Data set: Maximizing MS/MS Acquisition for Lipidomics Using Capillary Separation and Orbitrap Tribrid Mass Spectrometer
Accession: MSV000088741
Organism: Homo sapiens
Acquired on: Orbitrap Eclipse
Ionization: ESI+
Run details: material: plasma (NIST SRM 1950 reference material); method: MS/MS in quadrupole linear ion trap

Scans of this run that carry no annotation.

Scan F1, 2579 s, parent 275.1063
56.986, 13 | 69.079, 9 | 70.957, 6 | 80.947, 17 | 83.032, 7 | 97.064, 13 | 105.024, 100 | 107.080, 10 | 108.982, 12 | 111.083, 6 | 123.026, 24 | 133.061, 12 | 135.115, 16 | 142.112, 5 | 147.120, 13 | 149.050, 18 | 159.060, 7 | 165.105, 14 | 173.176, 9 | 177.152, 14 | 186.973, 5 | 191.126, 7 | 193.060, 6 | 196.992, 49 | 201.054, 19 | 229.081, 9 | 231.161, 6 | 257.148, 31

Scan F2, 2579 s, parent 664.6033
161.123, 5 | 369.297, 29 | 386.834, 5 | 401.755, 4 | 414.672, 21 | 428.846, 5 | 429.766, 13 | 439.175, 10 | 440.162, 15 | 443.739, 4 | 456.948, 10 | 471.711, 10 | 495.284, 39 | 496.276, 100 | 498.938, 22 | 513.923, 33 | 527.731, 5 | 528.097, 7 | 540.988, 32 | 551.338, 20 | 552.387, 96 | 607.405, 9 | 608.066, 4 | 608.450, 54 | 622.850, 33

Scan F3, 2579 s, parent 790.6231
86.048, 8 | 142.083, 36 | 184.022, 100 | 185.046, 26 | 186.050, 15 | 530.342, 4 | 731.533, 4

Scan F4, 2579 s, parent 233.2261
56.953, 100 | 58.933, 22 | 68.952, 29 | 79.028, 16 | 83.001, 16 | 86.961, 11 | 93.084, 32 | 95.066, 32 | 104.992, 24 | 107.056, 48 | 109.073, 32 | 117.063, 11 | 119.031, 15 | 121.035, 48 | 135.029, 27 | 145.154, 15 | 146.938, 12 | 148.819, 13 | 149.169, 21 | 159.055, 29 | 163.041, 29 | 173.108, 37 | 176.992, 47 | 177.937, 34 | 186.910, 20 | 191.026, 31 | 215.147, 21 | 217.028, 11

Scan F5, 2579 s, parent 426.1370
100.987, 10 | 123.161, 5 | 228.970, 24 | 271.085, 14 | 355.789, 100 | 357.785, 4 | 383.709, 19 | 384.088, 8

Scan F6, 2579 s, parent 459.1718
71.094, 9 | 72.980, 33 | 74.070, 9 | 85.005, 10 | 90.909, 19 | 102.124, 16 | 119.007, 12 | 148.950, 50 | 150.091, 35 | 159.011, 51 | 167.058, 64 | 168.010, 19 | 221.157, 38 | 221.769, 8 | 222.165, 48 | 225.040, 100 | 225.997, 88 | 239.075, 79 | 240.064, 51 | 280.976, 19 | 281.951, 10 | 296.014, 8 | 298.959, 49 | 300.141, 58 | 314.146, 9 | 369.990, 25 | 382.172, 10 | 383.275, 29

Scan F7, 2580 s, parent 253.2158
54.962, 18 | 56.959, 75 | 66.980, 17 | 68.984, 42 | 83.110, 17 | 85.030, 14 | 95.073, 51 | 96.978, 12 | 98.977, 90 | 109.126, 32 | 111.057, 17 | 121.022, 11 | 123.092, 31 | 137.074, 15 | 140.999, 72 | 147.043, 16 | 148.970, 11 | 151.088, 29 | 152.971, 16 | 155.025, 18 | 165.076, 13 | 179.030, 35 | 193.169, 15 | 197.057, 100 | 207.129, 14 | 225.220, 17 | 228.891, 30 | 235.117, 32

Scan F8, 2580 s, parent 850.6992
81.064, 11 | 83.003, 5 | 95.041, 8 | 109.102, 7 | 135.085, 5 | 184.005, 36 | 240.277, 6 | 299.106, 5 | 310.953, 9 | 311.308, 6 | 313.091, 5 | 327.062, 5 | 549.518, 15 | 550.532, 27 | 551.539, 56 | 552.494, 16 | 553.509, 17 | 563.310, 7 | 563.679, 8 | 575.505, 9 | 576.578, 41 | 577.598, 100 | 578.437, 11 | 579.573, 21 | 604.518, 5 | 605.525, 12 | 817.746, 7 | 850.709, 11

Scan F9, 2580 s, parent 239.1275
44.936, 36 | 55.039, 6 | 56.941, 22 | 59.033, 8 | 67.010, 7 | 68.939, 10 | 70.940, 7 | 73.032, 31 | 80.981, 11 | 85.039, 7 | 91.062, 51 | 96.947, 8 | 105.030, 32 | 107.088, 8 | 119.152, 7 | 121.041, 8 | 123.144, 12 | 125.062, 6 | 133.157, 6 | 136.966, 9 | 160.887, 6 | 165.065, 11 | 179.125, 8 | 183.125, 10 | 193.073, 9 | 197.189, 6 | 211.144, 6 | 221.122, 100

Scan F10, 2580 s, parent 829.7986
81.025, 6 | 149.102, 5 | 184.093, 26 | 226.239, 5 | 298.922, 7 | 354.779, 4 | 355.095, 16 | 358.927, 5 | 523.427, 5 | 524.263, 6 | 524.578, 28 | 525.495, 25 | 570.557, 25 | 571.116, 6 | 571.609, 69 | 572.612, 100 | 648.596, 10 | 722.573, 5 | 772.606, 5

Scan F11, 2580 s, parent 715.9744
356.726, 36 | 371.779, 6 | 383.812, 7 | 384.809, 89 | 398.814, 8 | 399.800, 37 | 400.742, 19 | 424.786, 6 | 425.806, 11 | 426.852, 87 | 441.817, 35 | 442.657, 9 | 468.905, 70 | 472.823, 11 | 483.877, 34 | 495.808, 10 | 509.928, 7 | 510.935, 100 | 514.899, 46 | 515.769, 8 | 521.952, 10 | 536.923, 10 | 542.908, 40 | 563.929, 9 | 564.857, 23 | 578.937, 68 | 591.960, 24 | 605.994, 42

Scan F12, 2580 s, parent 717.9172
358.961, 21 | 384.764, 15 | 385.686, 13 | 386.807, 69 | 400.743, 14 | 401.715, 24 | 402.936, 11 | 425.800, 11 | 427.912, 13 | 428.799, 83 | 443.741, 25 | 469.999, 14 | 470.884, 74 | 484.893, 12 | 485.594, 15 | 485.983, 22 | 511.994, 12 | 512.950, 100 | 516.790, 40 | 517.741, 15 | 523.852, 22 | 538.781, 14 | 539.854, 11 | 544.821, 26 | 566.005, 13 | 580.957, 62 | 593.887, 31 | 608.026, 52

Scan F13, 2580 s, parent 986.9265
83.068, 10 | 85.000, 29 | 86.105, 22 | 97.054, 14 | 101.861, 11 | 133.163, 10 | 135.146, 8 | 139.043, 11 | 152.934, 9 | 156.067, 11 | 191.133, 11 | 198.070, 15 | 237.281, 8 | 254.989, 8 | 321.138, 24 | 338.418, 100 | 338.753, 16 | 369.226, 26 | 369.740, 16 | 401.204, 9 | 522.718, 10 | 578.594, 8 | 579.362, 8 | 585.363, 20 | 640.381, 14 | 747.075, 13 | 755.252, 11 | 822.845, 14

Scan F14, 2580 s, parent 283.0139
54.924, 10 | 88.120, 38 | 142.079, 100

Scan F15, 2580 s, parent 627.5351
67.048, 12 | 69.102, 12 | 71.009, 9 | 78.904, 13 | 81.061, 28 | 82.970, 26 | 85.045, 10 | 93.046, 26 | 95.121, 40 | 97.072, 24 | 104.999, 8 | 107.055, 17 | 109.090, 15 | 110.988, 10 | 119.105, 12 | 121.109, 24 | 123.151, 11 | 133.109, 9 | 135.045, 27 | 145.090, 10 | 149.009, 12 | 173.078, 8 | 222.109, 9 | 239.208, 9 | 265.154, 18 | 271.260, 11 | 339.339, 100 | 341.222, 20

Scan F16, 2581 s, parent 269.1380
42.908, 4 | 54.926, 32 | 55.928, 7 | 56.959, 26 | 68.945, 6 | 71.073, 17 | 81.061, 15 | 85.069, 5 | 88.119, 5 | 99.032, 100 | 100.063, 59 | 155.847, 5 | 158.041, 16 | 228.095, 13 | 242.064, 5 | 253.180, 4

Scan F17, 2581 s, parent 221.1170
56.950, 8 | 72.919, 90 | 74.019, 43 | 86.964, 7 | 88.034, 9 | 91.036, 100 | 92.085, 47 | 137.927, 5 | 162.103, 5 | 180.046, 6 | 207.123, 6 | 208.158, 5

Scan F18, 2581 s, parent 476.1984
88.099, 40 | 142.075, 100 | 149.028, 19 | 150.930, 9 | 166.894, 13 | 168.937, 10 | 201.987, 12 | 221.151, 12 | 222.254, 10 | 223.159, 14 | 225.110, 20 | 225.840, 9 | 226.242, 13 | 227.032, 20 | 227.981, 14 | 239.024, 12 | 240.116, 20 | 241.065, 26 | 295.985, 15 | 296.318, 12 | 297.075, 12 | 298.076, 19 | 298.891, 9 | 300.189, 16 | 301.078, 35 | 302.127, 19 | 371.085, 9 | 372.047, 22

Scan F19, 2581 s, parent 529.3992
56.971, 7 | 70.883, 6 | 86.079, 11 | 102.125, 77 | 103.138, 20 | 105.146, 12 | 115.837, 14 | 116.949, 5 | 122.960, 8 | 127.035, 8 | 145.147, 5 | 148.875, 6 | 184.047, 100 | 185.068, 20 | 207.025, 5 | 259.175, 5 | 263.064, 9 | 278.082, 6 | 311.013, 6 | 335.229, 6 | 341.399, 5 | 358.309, 6 | 369.283, 43 | 385.342, 5 | 413.421, 6 | 456.468, 7 | 512.361, 30 | 513.398, 16

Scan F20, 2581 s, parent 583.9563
216.133, 5 | 356.163, 5 | 382.698, 18 | 383.722, 100 | 384.316, 9 | 397.955, 6 | 398.679, 9 | 399.694, 8 | 400.057, 4 | 425.004, 8 | 425.666, 39 | 426.023, 40 | 435.734, 4 | 440.869, 7 | 467.026, 6 | 467.818, 65 | 468.274, 15 | 482.937, 10 | 509.945, 50 | 513.859, 5 | 525.041, 9 | 552.083, 32

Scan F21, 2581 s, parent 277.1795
56.999, 85 | 60.062, 37 | 89.044, 18 | 100.908, 15 | 108.996, 15 | 123.117, 18 | 145.160, 16 | 150.150, 14 | 157.032, 14 | 162.156, 20 | 165.086, 15 | 167.055, 18 | 176.082, 16 | 178.851, 11 | 179.935, 15 | 189.206, 13 | 190.016, 12 | 205.004, 23 | 207.851, 15 | 218.158, 17 | 219.155, 43 | 220.143, 15 | 222.230, 65 | 232.170, 36 | 235.197, 14 | 236.217, 100 | 260.110, 33 | 261.220, 23

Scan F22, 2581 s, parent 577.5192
67.046, 35 | 69.037, 44 | 71.053, 45 | 81.080, 72 | 83.062, 64 | 85.098, 39 | 93.090, 6 | 95.059, 100 | 99.070, 4 | 107.091, 15 | 109.089, 56 | 111.067, 26 | 121.141, 31 | 123.080, 34 | 135.120, 28 | 137.078, 17 | 149.143, 17 | 151.163, 13 | 153.055, 4 | 163.019, 9 | 165.154, 7 | 191.220, 4 | 219.194, 5 | 239.269, 42 | 239.865, 5 | 247.231, 13 | 265.173, 58

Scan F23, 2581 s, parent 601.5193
67.013, 50 | 69.050, 37 | 71.035, 14 | 79.030, 17 | 81.107, 99 | 83.046, 36 | 85.080, 9 | 93.056, 24 | 95.108, 100 | 97.096, 38 | 107.090, 27 | 109.102, 63 | 111.143, 20 | 121.074, 51 | 123.022, 35 | 133.081, 13 | 135.141, 40 | 137.141, 18 | 147.187, 9 | 149.094, 26 | 151.069, 10 | 163.045, 13 | 175.081, 11 | 245.121, 11 | 247.202, 16 | 263.247, 27 | 265.199, 30 | 313.276, 36

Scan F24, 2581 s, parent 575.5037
67.027, 45 | 69.030, 31 | 71.025, 36 | 78.971, 11 | 83.097, 43 | 85.061, 22 | 93.048, 17 | 95.011, 100 | 97.118, 39 | 107.114, 13 | 109.057, 47 | 111.137, 18 | 121.009, 27 | 123.112, 47 | 125.111, 12 | 135.091, 23 | 137.048, 21 | 147.069, 7 | 149.114, 21 | 151.127, 10 | 161.079, 11 | 163.134, 8 | 175.121, 9 | 237.184, 9 | 239.259, 33 | 245.224, 12 | 263.205, 32 | 265.220, 13

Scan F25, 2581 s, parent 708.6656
80.988, 100 | 84.087, 31 | 95.050, 56 | 106.938, 44 | 146.828, 32 | 183.956, 84 | 198.080, 40 | 258.091, 30 | 262.090, 31 | 310.857, 31 | 385.365, 48 | 440.988, 40 | 517.980, 34 | 539.023, 58 | 551.431, 46 | 551.774, 49 | 558.058, 36 | 563.501, 49 | 566.882, 28 | 604.210, 31 | 619.314, 34 | 623.179, 38 | 630.322, 29 | 637.554, 45 | 663.352, 36 | 668.488, 39 | 672.980, 38 | 690.835, 71

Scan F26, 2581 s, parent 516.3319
56.995, 5 | 88.038, 7 | 102.137, 100 | 119.083, 24 | 134.998, 5 | 281.132, 5 | 327.223, 12 | 355.344, 30 | 415.164, 6

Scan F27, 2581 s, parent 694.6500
101.982, 5 | 356.854, 10 | 371.384, 15 | 384.807, 48 | 398.792, 5 | 399.679, 13 | 400.682, 7 | 426.957, 34 | 440.668, 4 | 441.020, 5 | 441.810, 23 | 455.771, 9 | 468.820, 54 | 482.763, 6 | 483.808, 21 | 510.875, 55 | 511.233, 7 | 515.711, 4 | 525.931, 54 | 552.980, 100 | 553.389, 9 | 557.884, 12 | 584.865, 21 | 585.254, 12 | 588.836, 5 | 607.429, 4 | 634.936, 6

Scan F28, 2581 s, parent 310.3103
54.980, 9 | 57.041, 61 | 58.000, 9 | 58.972, 86 | 69.019, 21 | 71.094, 10 | 82.991, 14 | 86.983, 8 | 93.111, 11 | 95.005, 9 | 97.128, 36 | 101.046, 100 | 107.077, 8 | 109.073, 9 | 111.149, 19 | 121.088, 13 | 123.116, 13 | 124.162, 7 | 135.173, 12 | 138.966, 8 | 149.100, 16 | 167.068, 8 | 181.149, 7 | 205.178, 8 | 219.215, 8 | 265.265, 32 | 268.085, 9 | 310.306, 88

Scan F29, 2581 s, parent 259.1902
54.944, 40 | 56.908, 46 | 68.921, 66 | 71.047, 32 | 81.068, 44 | 83.114, 28 | 84.982, 24 | 91.117, 27 | 92.962, 32 | 98.969, 22 | 101.004, 32 | 105.119, 70 | 107.061, 59 | 109.058, 51 | 111.019, 26 | 119.122, 55 | 121.007, 39 | 122.913, 65 | 129.131, 42 | 133.120, 46 | 135.090, 38 | 147.053, 100 | 149.086, 45 | 161.108, 71 | 175.164, 27 | 189.042, 27 | 203.078, 59 | 216.999, 59

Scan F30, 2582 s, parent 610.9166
91.012, 13 | 150.046, 8 | 166.997, 7 | 239.116, 14 | 240.086, 17 | 285.112, 12 | 286.040, 14 | 298.914, 14 | 300.167, 15 | 355.051, 65 | 356.125, 100 | 356.880, 16 | 374.181, 7 | 378.834, 13 | 384.412, 8 | 384.809, 14 | 400.684, 9 | 420.699, 7 | 426.473, 6 | 426.864, 11 | 441.735, 13 | 459.992, 8 | 468.742, 11 | 473.176, 9 | 483.838, 6 | 504.814, 8 | 510.866, 14 | 542.792, 7

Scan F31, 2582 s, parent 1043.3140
355.834, 11 | 356.430, 10 | 356.871, 31 | 383.746, 11 | 384.850, 59 | 398.852, 12 | 399.428, 10 | 399.746, 16 | 400.699, 15 | 425.818, 12 | 426.904, 71 | 441.768, 26 | 442.761, 10 | 468.946, 50 | 482.874, 10 | 483.770, 30 | 510.962, 51 | 525.992, 43 | 552.954, 100 | 562.883, 11 | 572.846, 10 | 579.891, 7 | 585.013, 21 | 682.749, 8 | 699.038, 9 | 731.192, 8 | 759.044, 7 | 871.131, 11

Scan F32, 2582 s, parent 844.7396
81.111, 25 | 95.022, 34 | 97.066, 20 | 146.932, 18 | 184.025, 85 | 237.141, 24 | 274.963, 15 | 299.828, 19 | 410.911, 16 | 433.114, 25 | 443.049, 17 | 486.141, 21 | 545.521, 27 | 547.426, 82 | 549.567, 18 | 571.519, 36 | 573.587, 59 | 577.446, 15 | 584.678, 20 | 599.609, 20 | 612.988, 16 | 661.498, 29 | 667.091, 28 | 739.833, 17 | 759.895, 16 | 785.420, 25 | 788.538, 15 | 844.741, 100

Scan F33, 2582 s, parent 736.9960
384.861, 59 | 385.756, 20 | 387.383, 11 | 426.781, 48 | 441.656, 20 | 442.682, 12 | 468.817, 51 | 483.761, 16 | 510.912, 29 | 511.217, 17 | 511.824, 12 | 512.760, 11 | 513.888, 16 | 525.828, 17 | 527.983, 14 | 538.035, 29 | 546.950, 11 | 552.762, 18 | 553.065, 36 | 557.359, 11 | 616.756, 24 | 619.883, 48 | 658.908, 100 | 659.278, 18 | 695.165, 13 | 701.189, 19 | 718.751, 29 | 731.849, 11

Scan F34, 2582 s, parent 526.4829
84.964, 20 | 89.080, 37 | 102.114, 100 | 104.133, 16 | 104.955, 16 | 123.118, 41 | 133.068, 77 | 176.892, 15 | 184.026, 46 | 185.107, 21 | 204.841, 15 | 239.203, 17 | 257.097, 16 | 285.007, 69 | 327.286, 35 | 334.762, 24 | 356.752, 22 | 373.137, 37 | 375.945, 34 | 384.926, 34 | 397.761, 19 | 400.846, 53 | 426.755, 17 | 442.763, 38 | 473.429, 25 | 476.266, 48 | 476.842, 32 | 492.656, 16

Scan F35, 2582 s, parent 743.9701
356.779, 12 | 384.721, 24 | 399.770, 7 | 412.872, 24 | 426.881, 8 | 427.976, 12 | 441.698, 8 | 442.125, 6 | 454.702, 50 | 455.179, 9 | 468.876, 8 | 469.424, 6 | 469.798, 19 | 470.161, 9 | 496.886, 73 | 498.513, 7 | 510.912, 14 | 511.852, 79 | 512.499, 7 | 525.691, 14 | 526.154, 7 | 536.925, 6 | 538.969, 100 | 578.696, 15 | 579.128, 7 | 620.837, 77 | 621.251, 12 | 701.893, 19

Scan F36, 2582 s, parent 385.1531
73.060, 26 | 90.905, 20 | 99.040, 7 | 100.013, 7 | 149.027, 21 | 150.924, 8 | 166.910, 18 | 168.986, 13 | 221.014, 20 | 222.055, 8 | 223.035, 52 | 225.008, 70 | 225.953, 30 | 227.017, 100 | 229.121, 12 | 239.156, 30 | 240.040, 10 | 241.082, 49 | 243.047, 8 | 245.968, 14 | 281.010, 10 | 297.021, 29 | 298.099, 11 | 299.013, 28 | 301.054, 30 | 315.171, 7 | 331.085, 10 | 358.747, 50

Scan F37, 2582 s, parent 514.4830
88.101, 100 | 100.052, 10 | 356.678, 11 | 384.888, 10 | 398.788, 6 | 426.870, 5

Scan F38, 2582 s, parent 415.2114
73.037, 6 | 74.045, 5 | 85.050, 4 | 91.029, 4 | 102.142, 6 | 111.027, 6 | 119.065, 100 | 120.122, 60 | 129.071, 8 | 202.206, 4 | 345.957, 14

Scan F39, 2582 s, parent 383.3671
56.899, 17 | 66.989, 4 | 69.038, 3 | 71.004, 10 | 80.965, 7 | 83.104, 6 | 95.082, 8 | 109.058, 8 | 111.080, 4 | 121.150, 3 | 123.110, 6 | 135.078, 8 | 137.148, 3 | 147.092, 7 | 149.028, 5 | 161.162, 9 | 175.092, 5 | 189.140, 4 | 197.088, 12 | 203.194, 4 | 212.972, 10 | 248.907, 3 | 327.086, 41 | 355.744, 66 | 383.371, 100

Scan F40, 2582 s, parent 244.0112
54.962, 83 | 57.022, 5 | 72.933, 23 | 81.027, 4 | 83.018, 100 | 85.021, 4 | 95.011, 5 | 111.997, 6 | 129.876, 5 | 148.147, 5 | 159.862, 17 | 188.100, 5 | 198.036, 5 | 216.049, 11 | 226.003, 5

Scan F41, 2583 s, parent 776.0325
121.019, 18 | 387.848, 18 | 403.702, 30 | 427.731, 26 | 444.818, 41 | 470.685, 25 | 471.847, 27 | 486.859, 45 | 511.856, 18 | 512.904, 48 | 514.003, 100 | 517.484, 22 | 517.795, 41 | 524.860, 45 | 528.753, 22 | 530.157, 17 | 545.143, 26 | 545.850, 46 | 566.911, 59 | 582.040, 54 | 582.723, 18 | 595.155, 19 | 608.893, 32 | 609.274, 28 | 612.960, 22 | 641.076, 19 | 718.987, 67 | 761.570, 24

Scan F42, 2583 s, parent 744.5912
183.999, 100 | 369.316, 9 | 497.894, 6 | 512.946, 14 | 539.757, 4 | 603.627, 12 | 621.775, 7

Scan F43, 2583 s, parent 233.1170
54.934, 14 | 56.992, 57 | 58.981, 16 | 68.968, 14 | 80.995, 14 | 86.957, 6 | 93.078, 14 | 95.042, 14 | 105.083, 13 | 107.142, 22 | 109.093, 12 | 111.069, 7 | 119.138, 6 | 121.026, 20 | 145.006, 9 | 149.122, 19 | 159.046, 16 | 160.931, 10 | 163.027, 22 | 168.135, 5 | 175.163, 7 | 177.085, 38 | 187.009, 9 | 191.061, 19 | 205.027, 8 | 214.875, 7 | 215.195, 8 | 233.113, 100

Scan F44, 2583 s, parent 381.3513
66.999, 36 | 69.017, 71 | 70.993, 23 | 81.021, 59 | 83.022, 98 | 85.017, 19 | 87.961, 14 | 93.124, 18 | 95.057, 100 | 97.077, 99 | 121.066, 49 | 123.051, 38 | 133.118, 14 | 137.178, 22 | 146.944, 13 | 149.055, 20 | 159.087, 17 | 163.038, 15 | 177.090, 10 | 181.149, 10 | 212.969, 13 | 219.149, 10 | 247.024, 15 | 265.185, 54 | 293.047, 11 | 353.368, 13 | 353.739, 43 | 363.224, 17

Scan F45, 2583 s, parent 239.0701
44.905, 34 | 56.960, 36 | 58.997, 13 | 66.916, 9 | 68.925, 11 | 71.039, 16 | 73.021, 44 | 80.987, 12 | 82.985, 10 | 89.082, 51 | 91.044, 58 | 93.064, 10 | 95.076, 25 | 105.043, 23 | 109.030, 8 | 119.004, 8 | 121.017, 11 | 123.033, 18 | 133.104, 11 | 137.053, 10 | 143.104, 14 | 151.055, 12 | 161.009, 13 | 163.057, 17 | 179.052, 9 | 183.134, 15 | 193.055, 10 | 221.183, 100

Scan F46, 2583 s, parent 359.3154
54.913, 6 | 56.977, 5 | 70.999, 4 | 73.024, 5 | 80.977, 4 | 95.126, 6 | 98.947, 100 | 99.936, 38 | 270.121, 19 | 341.167, 6

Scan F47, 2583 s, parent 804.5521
86.074, 21 | 146.918, 20 | 184.024, 29 | 495.133, 4 | 551.402, 10 | 568.557, 4 | 599.580, 10 | 607.440, 9 | 621.531, 100 | 622.114, 5 | 745.587, 39

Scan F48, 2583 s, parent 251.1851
57.032, 68 | 58.964, 100 | 59.971, 19 | 71.027, 8 | 98.890, 19 | 101.037, 10 | 102.991, 17 | 111.045, 10 | 124.965, 9 | 136.059, 11 | 147.045, 9 | 148.855, 23 | 149.997, 18 | 154.042, 13 | 173.069, 9 | 176.116, 9 | 178.025, 10 | 191.220, 10 | 192.120, 15 | 193.071, 12 | 193.946, 12 | 196.059, 55 | 206.147, 14 | 207.037, 8 | 209.937, 12 | 224.081, 20 | 233.978, 69 | 235.199, 92

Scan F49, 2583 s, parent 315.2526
55.951, 5 | 56.984, 31 | 68.954, 16 | 71.031, 28 | 78.936, 6 | 81.107, 32 | 82.045, 6 | 90.992, 32 | 92.054, 28 | 93.030, 17 | 95.121, 9 | 97.036, 22 | 107.062, 7 | 109.149, 7 | 121.028, 47 | 130.928, 5 | 133.091, 6 | 139.117, 100 | 148.980, 30 | 150.024, 14 | 150.953, 13 | 157.055, 6 | 185.105, 34 | 187.053, 7 | 203.122, 85 | 224.969, 14 | 226.107, 29 | 227.049, 11

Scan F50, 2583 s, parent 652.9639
197.108, 9 | 358.828, 23 | 369.227, 35 | 369.713, 7 | 385.786, 6 | 386.463, 16 | 386.888, 31 | 401.195, 6 | 401.770, 25 | 402.724, 12 | 426.984, 10 | 427.709, 7 | 428.832, 48 | 443.690, 11 | 470.786, 71 | 485.192, 10 | 485.866, 28 | 511.860, 7 | 512.941, 84 | 527.897, 68 | 528.750, 7 | 531.083, 13 | 531.392, 7 | 554.477, 7 | 554.995, 100 | 559.734, 6 | 586.842, 15 | 587.176, 14

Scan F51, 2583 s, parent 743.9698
184.076, 87 | 261.187, 13 | 368.959, 16 | 369.382, 20 | 385.877, 11 | 400.812, 11 | 401.740, 15 | 413.860, 33 | 427.004, 11 | 427.674, 12 | 428.747, 31 | 429.059, 14 | 455.734, 23 | 495.787, 12 | 496.756, 21 | 497.808, 58 | 512.138, 18 | 512.778, 60 | 513.229, 14 | 526.895, 20 | 539.056, 15 | 539.859, 53 | 540.270, 36 | 579.853, 14 | 593.120, 21 | 621.831, 100 | 643.063, 13 | 702.873, 11
